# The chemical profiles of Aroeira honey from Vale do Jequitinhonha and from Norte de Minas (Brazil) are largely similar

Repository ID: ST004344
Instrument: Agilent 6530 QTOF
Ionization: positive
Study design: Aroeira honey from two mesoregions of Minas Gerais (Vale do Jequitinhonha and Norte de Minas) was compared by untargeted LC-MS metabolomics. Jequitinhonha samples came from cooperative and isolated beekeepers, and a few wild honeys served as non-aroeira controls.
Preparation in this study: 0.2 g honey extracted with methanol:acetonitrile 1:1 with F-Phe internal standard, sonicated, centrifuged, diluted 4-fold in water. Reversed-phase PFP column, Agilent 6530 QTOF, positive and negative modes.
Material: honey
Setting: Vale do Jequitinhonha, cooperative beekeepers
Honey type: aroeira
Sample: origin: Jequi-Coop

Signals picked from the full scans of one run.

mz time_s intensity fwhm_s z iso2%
384.188 666 9.8e2 10 - -
205.098 666 9.7e2 4 - -
397.140 666 3.9e3 5 1 13
247.089 666 2.6e3 4 - -
307.064 666 1.2e3 8 - -
348.089 666 1.0e3 3 - -
297.242 667 1.8e3 5 - -
228.065 667 1.5e3 5 - -
217.105 667 1.2e3 20 - -
185.043 667 9.4e2 3 - -
365.109 667 2.6e3 7 1 -
387.098 667 2.5e3 4 - -
351.135 667 1.9e3 6 - -
387.164 667 1.4e3 5 - -
348.122 667 1.3e3 10 - -
141.091 667 9.8e2 9 - -
273.094 667 9.3e2 11 - -
279.160 668 1.4e3 4 - -
370.147 668 1.3e3 3 - -
221.084 668 1.2e3 7 - -
261.127 668 9.7e2 4 - -
391.128 668 9.6e2 5 - -
385.147 668 3.4e3 8 1 -
265.024 668 1.6e3 6 - -
109.073 668 1.3e3 4 - -
203.081 668 1.2e3 3 - -
157.052 668 1.0e3 3 - -
349.184 668 9.3e2 11 - -
247.085 669 2.2e3 5 - -
261.130 669 1.3e3 21 - -
121.098 669 1.0e3 4 - -
198.127 669 9.4e2 7 - -
285.130 669 2.2e3 6 - -
148.038 669 1.3e3 5 - -
217.050 670 1.5e3 10 - -
308.089 670 1.4e3 16 - -
345.151 670 1.1e3 6 - -
201.079 670 1.8e3 5 - -
477.822 670 1.2e3 28 - -
331.111 670 9.8e2 5 - -
